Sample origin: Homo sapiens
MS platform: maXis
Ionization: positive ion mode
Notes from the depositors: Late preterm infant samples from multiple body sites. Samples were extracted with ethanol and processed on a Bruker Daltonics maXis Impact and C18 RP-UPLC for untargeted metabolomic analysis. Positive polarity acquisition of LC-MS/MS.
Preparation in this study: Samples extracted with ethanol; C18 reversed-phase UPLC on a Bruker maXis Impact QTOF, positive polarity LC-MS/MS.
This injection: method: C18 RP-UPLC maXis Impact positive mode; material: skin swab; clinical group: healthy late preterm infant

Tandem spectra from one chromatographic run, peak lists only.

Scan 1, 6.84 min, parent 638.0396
87.040 <0.12>; 89.056 <0.48>; 102.062 <0.20>; 121.059 <0.39>; 124.077 <0.23>; 133.081 <1.00>; 144.072 <0.32>; 146.090 <0.13>; 147.075 <0.15>; 155.094 <0.12>; 165.085 <0.20>; 166.085 <0.33>; 177.105 <0.51>; 188.097 <0.16>; 210.112 <0.13>; 221.131 <0.18>; 247.197 <0.50>; 248.197 <0.15>; 291.223 <0.34>; 337.193 <0.30>; 363.164 <0.13>; 365.123 <0.23>; 407.191 <0.35>; 451.213 <0.37>; 495.241 <0.25>; 496.245 <0.11>; 635.409 <0.14>; 636.345 <0.13>

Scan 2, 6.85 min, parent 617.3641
80.050 <0.12>; 89.056 <0.65>; 102.063 <0.30>; 121.060 <0.48>; 124.076 <0.45>; 133.080 <1.00>; 144.072 <0.19>; 146.088 <0.18>; 147.074 <0.20>; 154.081 <0.13>; 165.086 <0.22>; 166.084 <0.16>; 177.106 <0.67>; 247.196 <0.51>; 248.201 <0.12>; 291.220 <0.32>; 321.227 <0.14>; 393.954 <0.19>; 407.190 <0.27>; 438.343 <0.18>; 451.211 <0.44>; 455.971 <0.16>; 475.973 <0.15>; 477.973 <0.31>; 495.244 <0.21>; 539.986 <0.77>; 557.999 <0.22>; 614.333 <0.13>

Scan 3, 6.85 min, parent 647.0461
85.097 <0.11>; 87.038 <0.08>; 89.055 <0.48>; 102.063 <0.21>; 121.061 <0.24>; 124.076 <0.29>; 133.080 <1.00>; 144.073 <0.22>; 146.087 <0.23>; 147.076 <0.19>; 155.093 <0.09>; 163.070 <0.11>; 165.086 <0.15>; 166.086 <0.18>; 175.093 <0.08>; 177.105 <0.49>; 210.112 <0.10>; 221.131 <0.11>; 247.197 <0.45>; 248.199 <0.09>; 291.222 <0.33>; 292.226 <0.09>; 353.163 <0.11>; 363.166 <0.08>; 365.122 <0.14>; 407.190 <0.26>; 451.213 <0.31>; 495.238 <0.18>

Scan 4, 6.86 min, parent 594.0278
85.099 <0.12>; 87.042 <0.14>; 89.058 <0.56>; 102.065 <0.23>; 121.063 <0.58>; 124.078 <0.26>; 133.084 <1.00>; 144.073 <0.35>; 146.092 <0.13>; 147.078 <0.23>; 149.093 <0.13>; 155.098 <0.11>; 165.087 <0.18>; 166.088 <0.26>; 177.110 <0.46>; 221.135 <0.14>; 247.201 <0.53>; 291.226 <0.30>; 292.230 <0.10>; 363.173 <0.15>; 407.198 <0.28>; 451.224 <0.42>; 452.227 <0.11>; 495.248 <0.35>; 539.274 <0.10>

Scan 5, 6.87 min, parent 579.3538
87.042 <0.14>; 89.058 <0.50>; 102.066 <0.26>; 121.062 <0.55>; 124.079 <0.25>; 133.084 <1.00>; 144.074 <0.28>; 146.091 <0.23>; 147.079 <0.24>; 155.098 <0.11>; 165.088 <0.22>; 166.087 <0.19>; 177.110 <0.50>; 188.098 <0.10>; 221.135 <0.15>; 247.202 <0.68>; 291.229 <0.34>; 363.171 <0.16>; 407.198 <0.37>; 451.223 <0.35>; 495.251 <0.36>; 539.274 <0.14>

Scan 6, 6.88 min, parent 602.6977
73.027 <0.08>; 85.099 <0.08>; 87.042 <0.09>; 89.058 <0.50>; 102.065 <0.28>; 121.063 <0.54>; 124.079 <0.38>; 131.067 <0.07>; 133.084 <1.00>; 144.076 <0.18>; 146.092 <0.13>; 147.077 <0.22>; 149.094 <0.07>; 165.090 <0.18>; 166.089 <0.16>; 177.109 <0.43>; 221.136 <0.12>; 247.202 <0.51>; 248.206 <0.08>; 261.107 <0.15>; 291.229 <0.23>; 365.132 <0.87>; 366.135 <0.15>; 407.201 <0.19>; 408.205 <0.08>; 451.226 <0.25>; 495.249 <0.22>; 496.249 <0.09>

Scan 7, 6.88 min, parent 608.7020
89.058 <0.33>; 102.066 <0.14>; 121.063 <0.34>; 124.077 <0.17>; 133.084 <0.70>; 144.074 <0.25>; 146.091 <0.15>; 147.078 <0.14>; 165.088 <0.18>; 166.088 <0.16>; 177.109 <0.43>; 188.100 <0.14>; 221.135 <0.13>; 247.202 <0.43>; 248.208 <0.08>; 291.229 <0.16>; 363.171 <0.12>; 407.200 <0.28>; 451.222 <0.28>; 452.226 <0.08>; 495.249 <0.24>; 539.275 <0.09>; 605.415 <1.00>; 606.416 <0.47>

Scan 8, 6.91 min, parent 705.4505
133.088 <0.04>; 163.078 <0.03>; 177.114 <0.02>; 247.210 <0.03>; 291.236 <0.02>; 365.141 <1.00>; 366.144 <0.20>; 702.420 <0.03>; 702.922 <0.03>

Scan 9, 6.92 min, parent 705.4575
89.061 <0.03>; 121.067 <0.03>; 124.083 <0.02>; 133.089 <0.09>; 163.079 <0.03>; 177.117 <0.04>; 247.212 <0.05>; 291.240 <0.04>; 365.145 <1.00>; 366.148 <0.19>; 702.427 <0.07>; 702.930 <0.06>; 703.433 <0.03>

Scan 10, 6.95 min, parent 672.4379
89.062 <0.58>; 121.069 <0.27>; 133.090 <1.00>; 144.082 <0.30>; 147.085 <0.20>; 149.102 <0.13>; 165.096 <0.20>; 166.096 <0.33>; 175.103 <0.10>; 177.118 <0.58>; 188.108 <0.12>; 221.146 <0.16>; 247.214 <0.76>; 248.218 <0.12>; 291.242 <0.61>; 292.246 <0.10>; 363.190 <0.20>; 407.218 <0.38>; 408.221 <0.10>; 451.246 <0.47>; 452.248 <0.12>; 495.272 <0.29>; 496.277 <0.11>; 539.299 <0.10>; 647.383 <0.13>; 647.887 <0.10>; 669.403 <0.31>; 669.905 <0.12>

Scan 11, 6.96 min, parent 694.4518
85.104 <0.12>; 89.062 <0.60>; 121.068 <0.28>; 133.090 <1.00>; 144.081 <0.32>; 147.084 <0.24>; 149.101 <0.16>; 165.097 <0.20>; 166.096 <0.27>; 177.118 <0.56>; 188.110 <0.18>; 221.146 <0.19>; 247.214 <0.72>; 248.217 <0.11>; 273.229 <0.11>; 291.242 <0.65>; 292.245 <0.16>; 363.188 <0.20>; 407.217 <0.38>; 451.245 <0.55>; 452.247 <0.11>; 495.271 <0.30>; 669.398 <0.15>; 669.900 <0.14>; 690.918 <0.11>; 691.417 <0.37>; 691.921 <0.14>; 692.414 <0.14>

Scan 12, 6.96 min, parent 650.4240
87.047 <0.16>; 89.062 <0.52>; 121.068 <0.35>; 133.090 <1.00>; 135.086 <0.12>; 144.081 <0.42>; 147.084 <0.25>; 149.101 <0.17>; 165.097 <0.20>; 166.096 <0.36>; 177.117 <0.56>; 188.110 <0.14>; 221.147 <0.17>; 247.215 <0.91>; 248.218 <0.18>; 291.242 <0.63>; 292.245 <0.17>; 337.114 <0.11>; 363.188 <0.20>; 407.216 <0.62>; 451.245 <0.57>; 452.249 <0.14>; 495.272 <0.39>; 496.277 <0.13>; 539.297 <0.15>; 625.373 <0.13>; 647.385 <0.23>; 647.893 <0.16>

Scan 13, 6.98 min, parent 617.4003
89.062 <0.31>; 102.071 <0.14>; 121.068 <0.37>; 124.084 <0.18>; 133.090 <0.69>; 144.082 <0.16>; 146.099 <0.11>; 147.086 <0.16>; 149.101 <0.09>; 155.105 <0.10>; 165.097 <0.15>; 166.097 <0.12>; 177.118 <0.29>; 188.110 <0.07>; 221.147 <0.07>; 247.215 <0.46>; 248.218 <0.08>; 291.241 <0.28>; 407.218 <0.16>; 451.245 <0.14>; 478.004 <0.09>; 495.271 <0.11>; 540.025 <0.20>; 558.033 <0.08>; 614.379 <1.00>; 614.881 <0.73>; 615.385 <0.35>; 615.885 <0.10>

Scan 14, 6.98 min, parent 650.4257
89.062 <0.48>; 121.069 <0.27>; 133.090 <1.00>; 144.082 <0.44>; 147.085 <0.24>; 149.101 <0.15>; 165.098 <0.16>; 166.097 <0.25>; 177.119 <0.43>; 221.147 <0.16>; 247.216 <0.70>; 248.218 <0.16>; 291.242 <0.48>; 337.116 <0.22>; 363.193 <0.17>; 407.217 <0.41>; 408.222 <0.10>; 451.246 <0.51>; 452.247 <0.11>; 495.272 <0.30>; 496.271 <0.12>; 539.298 <0.16>; 625.375 <0.15>; 625.873 <0.12>; 646.897 <0.15>; 647.391 <0.26>; 647.893 <0.18>; 648.393 <0.12>

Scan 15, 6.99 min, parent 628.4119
85.103 <0.11>; 89.062 <0.56>; 121.068 <0.35>; 133.090 <1.00>; 135.086 <0.11>; 144.082 <0.41>; 147.085 <0.30>; 149.102 <0.19>; 165.096 <0.24>; 166.096 <0.18>; 177.117 <0.44>; 221.146 <0.16>; 247.214 <0.83>; 248.218 <0.14>; 291.242 <0.44>; 363.188 <0.15>; 407.218 <0.55>; 451.245 <0.53>; 452.249 <0.15>; 495.271 <0.34>; 496.277 <0.15>; 539.301 <0.13>; 603.357 <0.14>; 624.877 <0.17>; 625.054 <0.28>; 625.384 <0.43>; 625.878 <0.13>; 626.382 <0.12>

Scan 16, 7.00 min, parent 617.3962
85.103 <0.01>; 89.062 <0.04>; 102.071 <0.02>; 121.069 <0.04>; 124.084 <0.01>; 133.090 <0.09>; 144.082 <0.03>; 147.086 <0.02>; 149.099 <0.01>; 165.097 <0.02>; 166.099 <0.01>; 177.118 <0.04>; 247.215 <0.06>; 248.220 <0.01>; 291.243 <0.03>; 292.245 <0.01>; 319.237 <0.03>; 407.220 <0.02>; 451.247 <0.02>; 478.006 <0.01>; 495.275 <0.01>; 540.025 <0.04>; 558.033 <0.01>; 614.381 <0.11>; 614.883 <0.07>; 615.385 <0.04>; 615.886 <0.01>; 617.390 <1.00>

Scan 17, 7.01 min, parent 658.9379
87.047 <0.10>; 89.062 <0.42>; 102.072 <0.16>; 121.068 <0.36>; 124.084 <0.16>; 131.074 <0.07>; 133.090 <1.00>; 135.086 <0.09>; 144.083 <0.35>; 146.100 <0.10>; 147.086 <0.19>; 149.101 <0.13>; 155.106 <0.09>; 165.097 <0.16>; 166.097 <0.19>; 177.119 <0.54>; 188.111 <0.11>; 221.147 <0.12>; 247.215 <0.57>; 248.219 <0.13>; 291.243 <0.44>; 292.247 <0.09>; 365.150 <0.53>; 366.153 <0.09>; 407.219 <0.22>; 451.246 <0.20>; 495.279 <0.13>; 657.386 <0.08>

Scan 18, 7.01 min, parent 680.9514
89.062 <0.45>; 102.070 <0.13>; 121.069 <0.42>; 124.085 <0.23>; 133.091 <1.00>; 144.082 <0.34>; 146.099 <0.12>; 147.086 <0.20>; 149.101 <0.18>; 155.104 <0.16>; 165.097 <0.19>; 166.096 <0.28>; 177.119 <0.52>; 188.111 <0.16>; 209.124 <0.10>; 210.124 <0.09>; 221.147 <0.22>; 247.215 <0.73>; 248.218 <0.13>; 291.243 <0.53>; 337.117 <0.33>; 363.192 <0.09>; 365.150 <0.92>; 366.155 <0.17>; 407.217 <0.25>; 451.246 <0.26>; 495.272 <0.16>; 677.464 <0.12>

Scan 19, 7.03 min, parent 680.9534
89.062 <0.33>; 102.071 <0.17>; 121.069 <0.29>; 124.085 <0.20>; 133.090 <1.00>; 144.082 <0.37>; 147.086 <0.17>; 155.105 <0.14>; 165.097 <0.23>; 166.096 <0.14>; 177.119 <0.54>; 188.111 <0.19>; 210.126 <0.10>; 221.148 <0.18>; 247.216 <0.67>; 248.221 <0.17>; 291.243 <0.43>; 292.248 <0.11>; 337.120 <0.45>; 338.123 <0.10>; 363.192 <0.11>; 365.151 <0.94>; 366.152 <0.17>; 407.219 <0.23>; 451.249 <0.28>; 495.277 <0.14>; 677.468 <0.14>; 678.473 <0.10>

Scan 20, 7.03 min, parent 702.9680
89.063 <0.49>; 102.072 <0.10>; 121.069 <0.32>; 124.084 <0.12>; 131.077 <0.10>; 133.091 <1.00>; 144.083 <0.45>; 146.100 <0.10>; 147.086 <0.17>; 155.104 <0.10>; 165.098 <0.20>; 166.097 <0.27>; 175.103 <0.11>; 177.119 <0.63>; 188.111 <0.21>; 210.126 <0.13>; 221.149 <0.22>; 247.216 <0.64>; 248.220 <0.10>; 291.243 <0.60>; 292.246 <0.11>; 363.194 <0.12>; 365.150 <0.37>; 407.221 <0.25>; 408.226 <0.09>; 451.248 <0.30>; 495.274 <0.17>; 701.421 <0.12>

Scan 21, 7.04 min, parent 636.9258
89.063 <0.49>; 102.072 <0.17>; 121.069 <0.46>; 124.086 <0.22>; 131.075 <0.12>; 133.091 <1.00>; 144.082 <0.30>; 146.098 <0.13>; 147.085 <0.26>; 149.101 <0.16>; 155.105 <0.12>; 163.118 <0.13>; 165.098 <0.21>; 166.097 <0.26>; 177.120 <0.59>; 188.111 <0.16>; 210.127 <0.12>; 221.147 <0.16>; 247.215 <0.72>; 248.219 <0.16>; 291.244 <0.63>; 292.249 <0.09>; 337.119 <0.39>; 338.119 <0.12>; 407.219 <0.27>; 451.247 <0.28>; 495.275 <0.23>; 633.438 <0.15>

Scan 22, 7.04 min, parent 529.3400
71.089 <0.01>; 89.062 <0.04>; 102.071 <0.03>; 121.069 <0.08>; 124.086 <0.01>; 133.090 <0.08>; 144.083 <0.02>; 147.087 <0.04>; 149.103 <0.02>; 155.104 <0.01>; 163.121 <0.02>; 165.098 <0.02>; 166.098 <0.01>; 177.120 <0.04>; 233.084 <0.05>; 247.216 <0.06>; 248.220 <0.01>; 277.107 <0.02>; 291.243 <0.02>; 407.220 <0.05>; 451.250 <0.02>; 495.275 <0.04>; 526.328 <0.14>; 526.664 <0.02>; 526.831 <0.11>; 526.996 <0.02>; 527.330 <0.05>; 529.336 <1.00>

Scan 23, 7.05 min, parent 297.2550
67.057 <0.04>; 79.057 <0.03>; 81.073 <0.12>; 83.089 <0.04>; 91.058 <0.03>; 93.072 <0.07>; 95.089 <0.24>; 97.069 <0.03>; 97.103 <0.04>; 99.047 <0.03>; 107.089 <0.07>; 109.105 <0.17>; 121.106 <0.15>; 123.122 <0.04>; 135.123 <0.08>; 141.132 <0.04>; 151.154 <0.04>; 153.133 <0.06>; 155.151 <0.05>; 169.129 <0.16>; 169.166 <0.30>; 170.168 <0.03>; 183.146 <1.00>; 184.149 <0.14>; 233.236 <0.03>; 251.247 <0.16>; 252.248 <0.03>; 279.243 <0.04>

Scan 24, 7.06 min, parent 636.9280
87.047 <0.08>; 89.062 <0.38>; 102.072 <0.11>; 121.069 <0.30>; 124.087 <0.12>; 133.091 <1.00>; 135.086 <0.08>; 144.082 <0.30>; 146.100 <0.09>; 147.086 <0.21>; 149.103 <0.08>; 165.097 <0.23>; 166.097 <0.27>; 177.119 <0.40>; 188.111 <0.09>; 210.126 <0.09>; 221.148 <0.14>; 247.216 <0.64>; 248.220 <0.12>; 291.244 <0.55>; 337.118 <0.58>; 338.122 <0.18>; 363.191 <0.09>; 407.219 <0.25>; 451.249 <0.26>; 495.276 <0.16>; 633.439 <0.22>; 634.440 <0.13>

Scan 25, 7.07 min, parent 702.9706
87.047 <0.11>; 89.063 <0.48>; 121.069 <0.26>; 133.091 <1.00>; 144.082 <0.34>; 146.099 <0.11>; 147.087 <0.18>; 149.101 <0.19>; 165.098 <0.20>; 166.096 <0.29>; 175.104 <0.17>; 177.119 <0.54>; 188.111 <0.28>; 210.126 <0.12>; 221.150 <0.16>; 247.215 <0.67>; 248.219 <0.16>; 291.244 <0.45>; 353.217 <0.14>; 365.153 <0.62>; 371.224 <0.23>; 407.219 <0.22>; 451.247 <0.35>; 495.275 <0.20>; 529.839 <0.11>; 699.442 <0.18>; 700.434 <0.14>; 701.410 <0.16>

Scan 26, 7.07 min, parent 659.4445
85.105 <0.06>; 89.062 <0.21>; 102.071 <0.06>; 121.070 <0.15>; 124.086 <0.06>; 133.092 <0.47>; 135.086 <0.05>; 144.083 <0.18>; 147.087 <0.09>; 149.102 <0.07>; 165.098 <0.11>; 166.098 <0.14>; 177.120 <0.23>; 188.111 <0.08>; 221.149 <0.09>; 247.216 <0.33>; 248.218 <0.05>; 291.243 <0.25>; 363.192 <0.05>; 365.152 <1.00>; 366.154 <0.15>; 407.221 <0.14>; 408.222 <0.05>; 451.247 <0.14>; 495.276 <0.09>; 657.390 <0.07>

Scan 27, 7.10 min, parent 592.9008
85.104 <0.11>; 87.047 <0.10>; 89.063 <0.56>; 102.072 <0.15>; 121.070 <0.47>; 124.085 <0.18>; 133.091 <1.00>; 134.095 <0.11>; 135.086 <0.13>; 144.084 <0.23>; 147.085 <0.22>; 149.101 <0.13>; 155.108 <0.14>; 165.099 <0.26>; 166.097 <0.17>; 177.120 <0.52>; 209.128 <0.10>; 221.152 <0.15>; 247.218 <0.78>; 248.222 <0.18>; 291.244 <0.64>; 292.246 <0.15>; 297.264 <0.10>; 407.220 <0.34>; 451.249 <0.36>; 495.277 <0.22>; 589.416 <0.37>; 590.422 <0.39>

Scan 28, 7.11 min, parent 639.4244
89.063 <0.02>; 102.072 <0.01>; 121.069 <0.02>; 124.090 <0.01>; 133.092 <0.05>; 144.083 <0.02>; 147.087 <0.01>; 149.104 <0.01>; 163.120 <0.01>; 165.099 <0.01>; 166.098 <0.01>; 177.120 <0.03>; 210.123 <0.01>; 221.148 <0.01>; 247.217 <0.02>; 261.228 <0.01>; 291.241 <0.01>; 305.259 <0.01>; 341.225 <0.01>; 407.222 <0.01>; 451.248 <0.02>; 495.279 <0.01>; 636.398 <0.05>; 636.902 <0.03>; 637.364 <0.01>; 637.409 <0.02>; 637.896 <0.01>; 639.424 <1.00>

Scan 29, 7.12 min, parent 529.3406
73.031 <0.01>; 85.101 <0.02>; 89.063 <0.05>; 102.072 <0.02>; 121.069 <0.06>; 133.092 <0.09>; 135.083 <0.01>; 147.087 <0.02>; 165.098 <0.03>; 166.099 <0.02>; 177.118 <0.03>; 233.087 <0.04>; 247.216 <0.07>; 251.094 <0.02>; 291.244 <0.03>; 363.196 <0.01>; 407.218 <0.03>; 451.255 <0.02>; 495.278 <0.02>; 526.331 <0.15>; 526.657 <0.06>; 526.834 <0.10>; 527.002 <0.04>; 527.335 <0.09>; 527.665 <0.02>; 527.831 <0.02>; 529.339 <1.00>

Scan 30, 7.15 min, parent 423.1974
85.105 <0.02>; 89.063 <0.01>; 105.035 <0.02>; 119.095 <0.02>; 181.001 <0.01>; 301.154 <0.24>; 302.157 <0.06>; 335.205 <0.02>; 353.214 <0.03>; 371.230 <0.12>; 372.231 <0.01>; 419.202 <0.03>; 420.298 <0.23>; 421.237 <0.01>; 421.303 <0.07>; 423.197 <1.00>

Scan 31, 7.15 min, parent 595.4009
85.104 <0.01>; 89.063 <0.03>; 105.037 <0.02>; 121.069 <0.03>; 124.088 <0.01>; 133.091 <0.07>; 144.082 <0.01>; 147.087 <0.01>; 149.066 <0.06>; 163.083 <0.05>; 164.086 <0.01>; 177.120 <0.03>; 221.149 <0.01>; 247.219 <0.01>; 261.229 <0.01>; 279.246 <0.01>; 291.244 <0.01>; 297.254 <0.01>; 407.226 <0.01>; 451.251 <0.02>; 495.281 <0.01>; 539.308 <0.01>; 571.365 <0.01>; 592.372 <0.06>; 592.442 <0.01>; 592.879 <0.04>; 593.371 <0.02>; 595.401 <1.00>

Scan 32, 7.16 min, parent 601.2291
89.063 <0.02>; 102.072 <0.01>; 105.039 <0.01>; 121.069 <0.01>; 124.086 <0.01>; 133.091 <0.04>; 147.088 <0.01>; 163.081 <0.02>; 165.101 <0.01>; 166.097 <0.01>; 177.120 <0.02>; 233.089 <0.23>; 234.091 <0.02>; 261.118 <0.01>; 261.235 <0.01>; 305.260 <0.01>; 365.149 <0.02>; 381.111 <0.26>; 382.116 <0.05>; 383.116 <0.01>; 407.229 <0.01>; 409.147 <0.01>; 421.142 <0.01>; 479.189 <0.05>; 480.191 <0.02>; 598.374 <0.01>; 599.379 <0.02>; 601.230 <1.00>

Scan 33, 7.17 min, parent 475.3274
89.063 <0.05>; 133.093 <0.09>; 177.120 <0.04>; 251.091 <0.03>; 277.112 <0.02>; 371.224 <0.02>; 375.213 <0.02>; 427.338 <0.02>; 472.317 <0.20>; 472.818 <0.21>; 473.365 <0.90>; 475.327 <1.00>

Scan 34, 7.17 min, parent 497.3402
85.104 <0.01>; 89.063 <0.02>; 102.073 <0.01>; 109.104 <0.01>; 121.066 <0.01>; 133.092 <0.06>; 177.119 <0.03>; 218.105 <0.01>; 241.232 <0.01>; 251.092 <0.02>; 261.119 <0.01>; 277.106 <0.01>; 289.168 <0.01>; 303.127 <0.02>; 321.136 <0.01>; 375.216 <0.01>; 419.243 <0.01>; 481.284 <0.01>; 494.271 <0.01>; 494.331 <0.12>; 494.832 <0.10>; 495.317 <0.08>; 497.339 <1.00>

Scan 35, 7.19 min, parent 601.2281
89.064 <0.02>; 121.069 <0.01>; 133.092 <0.02>; 149.066 <0.01>; 163.080 <0.01>; 177.118 <0.01>; 233.088 <0.15>; 234.092 <0.02>; 261.121 <0.01>; 261.235 <0.01>; 365.153 <0.02>; 381.110 <0.17>; 382.113 <0.04>; 383.114 <0.01>; 409.143 <0.01>; 421.144 <0.01>; 479.187 <0.13>; 480.189 <0.04>; 481.194 <0.01>; 599.379 <0.02>; 601.228 <1.00>

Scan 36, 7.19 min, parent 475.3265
85.104 <0.02>; 89.063 <0.03>; 133.091 <0.07>; 177.120 <0.05>; 225.118 <0.02>; 251.091 <0.03>; 277.109 <0.02>; 405.177 <0.03>; 427.342 <0.02>; 472.316 <0.21>; 472.820 <0.16>; 473.365 <0.85>; 473.820 <0.03>; 475.326 <1.00>

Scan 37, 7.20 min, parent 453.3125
73.032 <0.03>; 80.064 <0.02>; 89.062 <0.11>; 102.073 <0.03>; 133.092 <0.11>; 144.081 <0.02>; 163.035 <0.02>; 177.121 <0.03>; 183.087 <0.02>; 199.099 <0.02>; 205.059 <0.02>; 207.063 <0.03>; 233.075 <0.02>; 251.071 <0.05>; 277.103 <0.04>; 289.176 <0.02>; 321.135 <0.02>; 428.288 <0.04>; 428.793 <0.02>; 429.289 <0.02>; 450.303 <0.41>; 450.804 <0.31>; 451.304 <0.09>; 451.803 <0.04>; 453.312 <1.00>

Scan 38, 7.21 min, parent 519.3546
85.104 <0.01>; 89.064 <0.03>; 133.090 <0.05>; 144.083 <0.02>; 177.118 <0.02>; 277.109 <0.02>; 516.345 <0.11>; 516.845 <0.09>; 517.392 <0.70>; 519.353 <1.00>

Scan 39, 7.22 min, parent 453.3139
85.104 <0.02>; 89.064 <0.06>; 124.087 <0.02>; 133.073 <0.02>; 133.091 <0.08>; 161.064 <0.02>; 177.067 <0.02>; 205.059 <0.02>; 207.063 <0.02>; 218.110 <0.03>; 233.076 <0.03>; 251.090 <0.05>; 277.108 <0.04>; 315.170 <0.02>; 321.137 <0.02>; 331.189 <0.02>; 333.202 <0.02>; 345.246 <0.02>; 389.271 <0.02>; 428.285 <0.04>; 450.303 <0.37>; 450.804 <0.21>; 451.307 <0.07>; 451.809 <0.02>; 453.312 <1.00>

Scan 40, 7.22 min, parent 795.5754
792.501 <0.01>; 793.505 <0.01>; 793.557 <0.01>; 794.003 <0.01>; 795.576 <1.00>

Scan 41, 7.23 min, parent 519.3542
85.104 <0.01>; 89.062 <0.01>; 121.071 <0.02>; 133.091 <0.05>; 177.120 <0.02>; 333.201 <0.01>; 451.186 <0.01>; 474.201 <0.01>; 494.339 <0.01>; 516.345 <0.09>; 516.847 <0.09>; 517.392 <0.53>; 519.354 <1.00>

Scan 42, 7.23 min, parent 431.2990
85.104 <0.03>; 89.063 <0.07>; 133.091 <0.04>; 149.070 <0.03>; 177.121 <0.03>; 185.140 <0.02>; 207.059 <0.03>; 233.078 <0.03>; 240.123 <0.02>; 251.094 <0.06>; 277.108 <0.06>; 315.171 <0.02>; 365.166 <0.02>; 371.229 <0.02>; 406.272 <0.04>; 406.779 <0.02>; 428.290 <0.31>; 428.789 <0.27>; 429.338 <1.00>; 431.297 <0.41>

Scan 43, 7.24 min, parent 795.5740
133.092 <0.01>; 793.510 <0.01>; 793.558 <0.01>; 795.574 <1.00>

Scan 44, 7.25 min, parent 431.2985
89.063 <0.11>; 133.090 <0.17>; 135.121 <0.03>; 161.071 <0.04>; 197.019 <0.03>; 207.059 <0.04>; 251.090 <0.09>; 252.091 <0.04>; 277.107 <0.09>; 393.367 <0.03>; 406.277 <0.05>; 406.770 <0.04>; 407.274 <0.03>; 428.208 <0.03>; 428.291 <0.52>; 428.790 <0.53>; 429.336 <1.00>; 429.791 <0.07>; 431.297 <0.77>

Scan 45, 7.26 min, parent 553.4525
71.087 <0.02>; 89.062 <0.14>; 133.091 <0.25>; 177.120 <0.09>; 221.146 <0.03>; 333.199 <0.03>; 371.240 <0.03>; 551.256 <0.02>; 551.376 <1.00>; 551.848 <0.03>

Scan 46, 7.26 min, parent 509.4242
71.088 <0.02>; 85.103 <0.03>; 89.062 <0.06>; 133.091 <0.19>; 177.119 <0.08>; 289.175 <0.03>; 327.216 <0.02>; 333.200 <0.02>; 507.348 <1.00>

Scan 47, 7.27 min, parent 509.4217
85.103 <0.04>; 87.048 <0.03>; 89.062 <0.15>; 133.090 <0.16>; 177.118 <0.04>; 283.183 <0.02>; 333.206 <0.04>; 340.229 <0.03>; 507.345 <1.00>

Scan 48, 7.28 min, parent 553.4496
71.088 <0.05>; 85.103 <0.06>; 87.046 <0.02>; 89.062 <0.20>; 111.120 <0.04>; 117.095 <0.03>; 127.150 <0.02>; 133.090 <0.40>; 134.093 <0.03>; 144.081 <0.04>; 177.118 <0.18>; 221.146 <0.03>; 261.118 <0.02>; 261.231 <0.02>; 296.202 <0.04>; 333.200 <0.05>; 371.241 <0.03>; 375.206 <0.03>; 463.262 <0.02>; 551.373 <1.00>; 551.853 <0.04>

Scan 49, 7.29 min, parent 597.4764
71.088 <0.06>; 85.104 <0.11>; 89.062 <0.38>; 97.105 <0.05>; 111.120 <0.04>; 113.135 <0.05>; 117.094 <0.04>; 127.153 <0.03>; 133.090 <1.00>; 144.083 <0.04>; 149.067 <0.16>; 163.078 <0.10>; 177.119 <0.34>; 221.147 <0.09>; 227.247 <0.04>; 233.086 <0.21>; 261.229 <0.03>; 333.201 <0.04>; 340.221 <0.04>; 371.244 <0.05>; 381.109 <0.24>; 415.270 <0.08>; 428.787 <0.04>; 479.181 <0.10>; 595.281 <0.03>; 595.397 <0.58>; 595.879 <0.09>; 597.480 <0.05>

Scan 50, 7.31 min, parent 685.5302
85.102 <0.05>; 89.062 <0.42>; 90.064 <0.05>; 99.117 <0.04>; 113.133 <0.05>; 117.096 <0.04>; 127.150 <0.04>; 131.074 <0.04>; 133.089 <1.00>; 134.093 <0.04>; 141.169 <0.06>; 144.079 <0.04>; 177.117 <0.45>; 178.120 <0.04>; 183.216 <0.07>; 221.146 <0.09>; 227.243 <0.05>; 239.158 <0.04>; 265.163 <0.04>; 271.275 <0.03>; 315.304 <0.06>; 355.293 <0.05>; 450.293 <0.05>; 503.325 <0.08>; 682.423 <0.07>; 682.926 <0.10>; 683.448 <0.27>; 683.926 <0.10>

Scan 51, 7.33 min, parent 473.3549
85.103 <0.01>; 89.062 <0.02>; 133.089 <0.02>; 144.082 <0.01>; 177.118 <0.01>; 277.104 <0.01>; 450.293 <0.01>; 473.360 <1.00>
